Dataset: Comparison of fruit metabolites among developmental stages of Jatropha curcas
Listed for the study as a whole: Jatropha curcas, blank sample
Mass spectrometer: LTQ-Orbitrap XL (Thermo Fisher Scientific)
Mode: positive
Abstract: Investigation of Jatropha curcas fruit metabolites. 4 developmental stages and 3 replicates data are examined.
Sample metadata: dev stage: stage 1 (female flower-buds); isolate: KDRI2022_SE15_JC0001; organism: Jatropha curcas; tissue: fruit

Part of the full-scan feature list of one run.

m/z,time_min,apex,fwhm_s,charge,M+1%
246.145,15.82,1.4e5,8,-,-
146.117,15.82,1.1e5,8,-,-
508.181,15.82,1.0e5,6,-,-
271.060,15.86,4.6e5,9,1,19
741.202,15.86,2.3e5,9,1,32
151.039,15.86,1.6e5,9,-,-
139.039,15.86,1.5e5,9,-,-
191.091,15.86,1.4e5,9,-,-
276.155,15.86,1.2e5,9,-,-
491.081,15.86,1.1e5,13,1,25
359.034,15.86,1.1e5,9,-,-
155.070,15.86,9.0e4,7,-,-
449.155,15.86,8.6e4,15,-,-
346.197,15.92,2.1e5,10,-,-
453.139,15.92,2.1e5,10,-,-
761.213,15.95,7.7e5,12,1,36
177.034,15.95,4.1e5,51,-,-
743.202,15.95,3.6e5,12,1,32
778.239,15.95,1.3e5,10,1,45
159.006,15.95,9.6e4,56,-,-
836.115,15.99,3.4e5,49,1,38
260.160,15.99,1.0e5,8,-,-
290.171,15.99,9.4e4,13,-,-
595.144,16.02,4.5e5,10,1,35
134.987,16.02,1.3e5,164,-,-
332.218,16.02,8.9e4,10,-,-
342.202,16.05,2.8e5,8,1,19
234.135,16.05,1.5e5,10,-,-
541.281,16.05,1.1e5,62,-,-
510.194,16.08,6.5e5,13,1,21
1029.265,16.08,1.6e5,17,1,50
113.060,16.08,1.5e5,9,-,-
288.191,16.08,1.3e5,9,-,-
131.070,16.08,9.2e4,11,-,-
356.134,16.08,8.3e4,9,-,-
435.713,16.11,3.2e5,9,2,40
363.166,16.11,8.6e4,11,-,-
467.081,16.14,7.1e5,8,1,21
502.119,16.14,4.4e5,9,-,-
318.166,16.14,1.8e5,9,-,-
315.071,16.14,1.8e5,9,1,15
348.176,16.14,1.7e5,11,1,14
664.171,16.14,1.6e5,8,1,26
145.086,16.14,1.6e5,11,-,-
485.092,16.14,1.3e5,9,-,-
247.129,16.17,2.1e5,9,1,11
787.098,16.17,1.9e5,13,1,31
280.129,16.17,1.2e5,8,-,-
143.040,16.17,1.2e5,92,-,-
823.139,16.17,8.9e4,15,-,-
239.149,16.21,7.0e5,9,1,9
256.175,16.21,5.2e5,7,1,14
284.206,16.21,5.1e5,7,1,13
261.131,16.21,1.9e5,9,-,-
281.099,16.21,1.5e5,7,-,-
445.265,16.21,1.1e5,9,-,-
277.104,16.21,9.0e4,7,-,-
302.207,16.21,9.0e4,7,-,-
270.191,16.21,8.9e4,9,-,-
332.181,16.21,8.8e4,13,-,-
370.170,16.21,8.4e4,9,-,-
899.202,16.24,3.5e5,7,1,44
392.148,16.24,1.7e5,9,-,-
599.197,16.24,1.3e5,9,-,-
188.092,16.24,9.7e4,9,-,-
616.223,16.24,8.6e4,7,-,-
139.039,16.27,1.7e5,7,-,-
289.070,16.27,1.6e5,11,-,-
773.213,16.27,1.5e5,9,1,42
377.045,16.27,1.2e5,7,-,-
231.170,16.30,5.4e5,9,1,10
595.213,16.33,3.1e5,9,1,27
512.750,16.33,2.9e5,9,2,47
337.150,16.33,1.0e5,7,-,-
1029.265,16.33,1.0e5,9,1,53
772.186,16.33,9.3e4,9,1,45
741.202,16.36,3.5e5,9,1,38
122.096,16.39,1.7e5,9,-,-
540.171,16.39,1.1e5,9,-,-
253.118,16.42,6.5e5,10,1,9
629.171,16.42,6.0e5,11,1,30
373.113,16.42,5.7e5,11,1,17
611.160,16.42,4.8e5,11,1,33
474.173,16.42,3.3e5,9,1,27
449.107,16.42,1.7e5,9,-,-
646.197,16.42,1.4e5,11,1,23
887.260,16.42,9.8e4,8,1,39
803.224,16.42,8.7e4,8,-,-
1213.267,16.45,2.0e5,9,1,64
361.113,16.45,1.8e5,9,-,-
199.060,16.45,1.5e5,9,-,-
385.071,16.45,1.4e5,8,-,-
383.094,16.45,1.1e5,9,-,-
220.547,16.45,1.1e5,9,-,-
431.076,16.45,1.1e5,9,-,-
323.039,16.45,1.0e5,11,-,-
628.187,16.49,2.6e5,8,1,31
485.092,16.49,1.8e5,13,-,-
274.176,16.49,1.1e5,8,-,-
318.166,16.49,1.0e5,9,-,-
